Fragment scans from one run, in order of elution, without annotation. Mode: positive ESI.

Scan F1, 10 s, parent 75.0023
75.001 (100), 56.965 (17), 60.968 (15), 65.976 (8), 61.008 (2)

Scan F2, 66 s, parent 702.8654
226.953 (100), 362.927 (31), 158.964 (14), 430.917 (14), 90.976 (13), 294.941 (7)

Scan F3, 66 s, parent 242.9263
106.951 (100), 90.975 (27), 175.035 (10)

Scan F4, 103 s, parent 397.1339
217.068 (100), 164.932 (73), 203.053 (44), 282.847 (7), 280.857 (6), 162.048 (6), 342.847 (5), 202.926 (5), 300.848 (5), 180.908 (5)

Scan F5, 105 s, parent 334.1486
217.068 (100), 140.068 (19), 180.904 (15), 142.946 (13), 80.949 (13), 279.964 (12), 132.990 (10), 82.945 (8), 297.976 (8), 240.849 (6)

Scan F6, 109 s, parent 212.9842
136.931 (100), 136.999 (11), 118.920 (11), 212.982 (8), 118.993 (8), 116.920 (7), 112.992 (6), 99.009 (6), 101.025 (5)

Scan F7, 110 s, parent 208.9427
99.043 (100), 82.945 (40), 131.971 (30), 132.901 (28), 132.888 (28), 80.948 (27), 119.030 (21), 78.998 (19), 164.902 (12), 190.992 (11)

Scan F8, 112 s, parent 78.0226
78.021 (100), 64.007 (41), 64.036 (2)

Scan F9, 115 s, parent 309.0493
173.012 (100), 128.987 (66), 135.003 (32), 219.015 (19), 100.991 (10), 201.008 (7), 232.966 (5), 164.977 (5), 174.992 (5), 218.928 (5)

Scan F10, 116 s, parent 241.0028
142.949 (100), 150.970 (38), 115.006 (20), 157.035 (19), 56.967 (15), 168.977 (13), 124.939 (12), 139.026 (12), 104.982 (11), 131.038 (11)

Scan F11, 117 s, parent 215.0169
84.960 (100), 139.028 (57), 119.027 (50), 176.902 (23), 194.964 (17)

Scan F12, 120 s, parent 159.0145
113.008 (100), 69.019 (31), 136.932 (30), 68.982 (19), 67.001 (16), 86.990 (10), 69.068 (10), 59.047 (8), 65.994 (7), 122.944 (6)

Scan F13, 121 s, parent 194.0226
135.042 (100), 118.017 (49), 111.960 (41), 136.007 (32), 149.057 (29), 112.012 (16), 100.939 (11), 111.976 (10), 194.024 (8), 80.945 (8)

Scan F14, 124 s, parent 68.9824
63.415 (100)

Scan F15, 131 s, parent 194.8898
194.891 (100), 135.001 (20), 176.991 (19), 177.027 (14), 80.947 (11), 166.917 (5), 176.963 (5), 84.956 (4), 130.962 (4), 153.912 (3)

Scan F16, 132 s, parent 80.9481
80.948 (100), 80.973 (31), 81.018 (15), 80.994 (4), 81.069 (2), 81.085 (1)

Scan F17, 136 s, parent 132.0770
132.077 (100), 92.992 (25), 115.995 (17), 106.989 (8), 114.089 (5), 101.940 (5), 72.046 (4), 103.955 (3), 109.002 (2), 84.959 (2)

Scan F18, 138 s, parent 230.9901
124.991 (100), 56.964 (36), 78.986 (34), 96.997 (34), 155.974 (31), 126.971 (29), 133.978 (22), 125.983 (21), 133.042 (7)

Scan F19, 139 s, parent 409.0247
215.019 (100), 229.028 (80), 217.021 (68), 301.015 (33), 216.020 (29), 319.025 (28), 275.036 (27), 213.033 (26), 185.041 (24), 257.024 (23)

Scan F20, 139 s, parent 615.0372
423.009 (100), 404.999 (96), 230.982 (64), 186.991 (50), 318.998 (32), 361.009 (31), 317.020 (26), 255.017 (23), 185.050 (18), 299.011 (14)

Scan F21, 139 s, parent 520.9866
230.981 (100), 404.998 (56), 328.958 (38), 168.980 (37), 423.010 (19), 186.992 (19), 136.932 (17), 342.996 (12), 115.006 (12), 257.000 (12)

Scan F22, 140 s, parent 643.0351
258.981 (100), 451.008 (45), 154.970 (17), 236.997 (17), 242.973 (7), 214.980 (5), 360.968 (4), 412.989 (4)

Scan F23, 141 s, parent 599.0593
407.031 (100), 389.021 (91), 239.039 (47), 195.053 (37), 301.041 (32), 371.010 (30), 167.056 (25), 283.031 (24), 327.018 (19), 241.018 (15)

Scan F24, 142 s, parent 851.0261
466.973 (100), 658.994 (18), 362.961 (15), 467.977 (12), 215.016 (9)

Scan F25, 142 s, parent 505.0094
195.049 (100), 239.037 (64), 389.023 (50), 301.042 (43), 407.036 (34), 390.021 (31), 371.010 (29), 153.040 (28), 169.037 (25), 120.955 (25)

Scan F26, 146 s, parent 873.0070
488.955 (100), 680.979 (40), 215.015 (15), 489.958 (10), 384.946 (8), 681.982 (5), 468.948 (5), 398.965 (5)

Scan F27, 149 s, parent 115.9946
92.992 (100), 106.989 (71), 115.996 (51), 84.960 (51), 83.988 (44), 56.966 (34), 97.958 (21), 62.980 (19), 74.059 (14), 60.984 (12)

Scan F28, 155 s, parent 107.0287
107.029 (100), 74.931 (30), 77.016 (14), 83.987 (9), 97.989 (8), 78.998 (7), 89.042 (6), 88.991 (5), 78.983 (3), 59.006 (3)

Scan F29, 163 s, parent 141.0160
122.955 (100), 94.998 (70), 95.998 (63), 78.968 (40), 122.912 (38), 94.962 (29), 96.032 (6)

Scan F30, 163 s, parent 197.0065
98.985 (100), 142.956 (57), 84.958 (38), 94.999 (37), 101.023 (23), 178.882 (8), 150.982 (7), 55.051 (7), 138.020 (5)

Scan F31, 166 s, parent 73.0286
73.029 (100), 55.016 (10)

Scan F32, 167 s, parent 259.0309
141.012 (100), 113.008 (86), 195.014 (78), 223.011 (57), 148.944 (30), 150.970 (28), 56.964 (25), 154.914 (25), 175.956 (24), 155.898 (23)

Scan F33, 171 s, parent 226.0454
226.047 (100), 194.858 (19), 84.957 (19), 209.131 (17), 190.991 (9), 124.045 (4), 150.921 (3)

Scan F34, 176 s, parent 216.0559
84.959 (100), 170.050 (56), 153.022 (52), 124.044 (41), 163.949 (23), 126.059 (21), 153.914 (21), 125.027 (18), 160.073 (17), 140.043 (17)

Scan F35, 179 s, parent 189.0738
189.073 (100), 170.992 (18), 138.934 (8), 142.999 (7), 179.950 (5), 64.977 (5), 129.100 (4), 120.952 (3), 110.976 (3), 152.946 (2)

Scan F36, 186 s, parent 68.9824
68.997 (100), 69.047 (75), 69.025 (6), 69.088 (3)

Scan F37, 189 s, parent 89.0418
89.042 (100), 59.032 (13), 60.985 (6), 58.967 (3), 79.994 (2), 57.069 (2), 60.951 (2), 70.981 (2), 84.958 (1), 60.973 (1)

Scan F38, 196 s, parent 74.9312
74.932 (100), 75.045 (19), 75.026 (18), 75.002 (14), 75.065 (7), 75.202 (2), 74.745 (1), 74.976 (1)

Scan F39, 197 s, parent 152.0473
152.047 (100), 134.886 (13), 134.029 (11), 132.955 (11), 135.949 (9), 122.012 (8), 136.906 (6), 137.017 (3), 58.064 (3), 82.982 (2)

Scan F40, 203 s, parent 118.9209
101.008 (100), 118.922 (91), 86.959 (14), 90.904 (14), 102.006 (9), 62.982 (5), 68.982 (5), 90.977 (5)

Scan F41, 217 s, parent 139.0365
74.932 (100), 88.952 (35), 89.018 (30), 75.003 (24), 64.971 (21), 121.001 (19), 90.994 (17), 124.099 (16), 77.016 (14), 106.989 (13)

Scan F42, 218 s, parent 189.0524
152.980 (100), 84.959 (82), 120.953 (65), 152.904 (53), 170.986 (46), 138.926 (44), 141.925 (42), 145.018 (35), 174.880 (33), 113.043 (31)

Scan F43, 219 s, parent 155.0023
136.931 (100), 155.001 (83), 123.004 (65), 111.011 (13), 129.970 (11), 61.039 (9), 92.965 (7), 132.946 (7), 122.952 (5), 122.928 (5)

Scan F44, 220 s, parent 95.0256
92.990 (100), 75.002 (84), 64.999 (65), 62.982 (65), 76.965 (61), 76.926 (49), 77.053 (28), 60.986 (16), 67.055 (15), 93.018 (7)

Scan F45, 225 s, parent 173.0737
98.993 (100), 68.982 (57), 124.967 (27), 154.971 (24), 86.993 (22), 136.932 (22), 69.069 (18), 137.045 (15), 140.963 (12), 100.074 (10)

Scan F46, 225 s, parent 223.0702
163.036 (100), 187.093 (62), 145.026 (47), 58.063 (21), 127.074 (20), 84.959 (18), 162.902 (16), 158.976 (15), 160.910 (13), 172.935 (12)

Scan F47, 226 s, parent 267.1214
163.039 (100), 145.072 (58), 145.028 (34), 175.079 (23), 88.962 (18), 231.146 (15), 70.997 (10), 213.133 (10), 216.945 (10), 69.069 (10)

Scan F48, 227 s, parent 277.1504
173.067 (100), 84.960 (15), 68.981 (14), 98.992 (11), 208.975 (5), 155.058 (5), 124.991 (5), 258.976 (5), 231.146 (4), 110.975 (4)

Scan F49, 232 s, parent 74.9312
74.931 (100), 56.964 (5)

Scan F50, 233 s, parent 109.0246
109.025 (100), 76.929 (26), 90.981 (26), 79.020 (18), 80.991 (15), 107.006 (7), 58.955 (6), 100.018 (3), 93.048 (2), 76.960 (1)

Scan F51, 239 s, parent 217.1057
217.106 (100), 112.074 (61), 200.148 (60), 156.951 (46), 74.931 (32), 61.040 (28), 120.973 (26), 198.931 (25), 199.927 (25), 138.926 (21)

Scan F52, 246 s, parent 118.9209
101.008 (100), 118.921 (30), 68.982 (15), 86.958 (14), 90.903 (10), 84.960 (8), 62.981 (7), 86.993 (6), 90.949 (6), 90.979 (6)

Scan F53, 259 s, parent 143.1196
143.119 (100), 124.933 (20), 124.994 (17), 83.023 (10), 137.921 (9), 74.930 (9), 124.979 (7), 115.077 (5), 83.008 (5), 125.060 (3)

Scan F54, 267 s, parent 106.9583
75.002 (100), 74.931 (92), 59.007 (44), 89.018 (32), 77.018 (15), 88.952 (14), 70.980 (9), 88.962 (9), 78.983 (9), 77.037 (9)

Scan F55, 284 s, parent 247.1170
215.091 (100), 247.118 (23), 59.067 (15), 173.067 (15), 190.896 (14), 136.931 (12), 179.897 (12), 115.055 (9), 156.984 (8), 85.015 (8)

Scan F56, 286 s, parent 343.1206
209.025 (100), 173.048 (69), 307.142 (55), 115.007 (9), 249.103 (5), 174.053 (5)

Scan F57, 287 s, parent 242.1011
178.883 (100), 242.098 (87), 220.886 (79), 192.934 (74), 206.885 (50), 160.870 (50), 158.085 (43), 225.074 (36), 206.899 (35), 191.044 (29)

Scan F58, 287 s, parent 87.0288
87.028 (100), 68.982 (25), 58.952 (14), 59.049 (12), 56.965 (10), 78.022 (2), 69.983 (2)

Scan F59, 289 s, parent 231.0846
199.055 (100), 84.958 (80), 100.989 (76), 231.086 (60), 212.945 (50), 154.937 (41), 113.011 (33), 86.060 (33), 202.976 (28), 106.976 (23)

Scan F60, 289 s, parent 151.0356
151.036 (100), 133.024 (26), 118.983 (24), 133.962 (13), 134.907 (11), 82.945 (7), 88.966 (6), 86.956 (6), 132.958 (6), 55.015 (5)

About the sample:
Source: Mus musculus
Mass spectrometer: 6545 Q-TOF LC/MS
Sample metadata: extract: chloroform-methanol-water (1:3:1); treatment: untreated control; latitude and longitude as deposited: 40.00 N, 83.02 W; material: bronchoalveolar lavage fluid; health: healthy
Dataset: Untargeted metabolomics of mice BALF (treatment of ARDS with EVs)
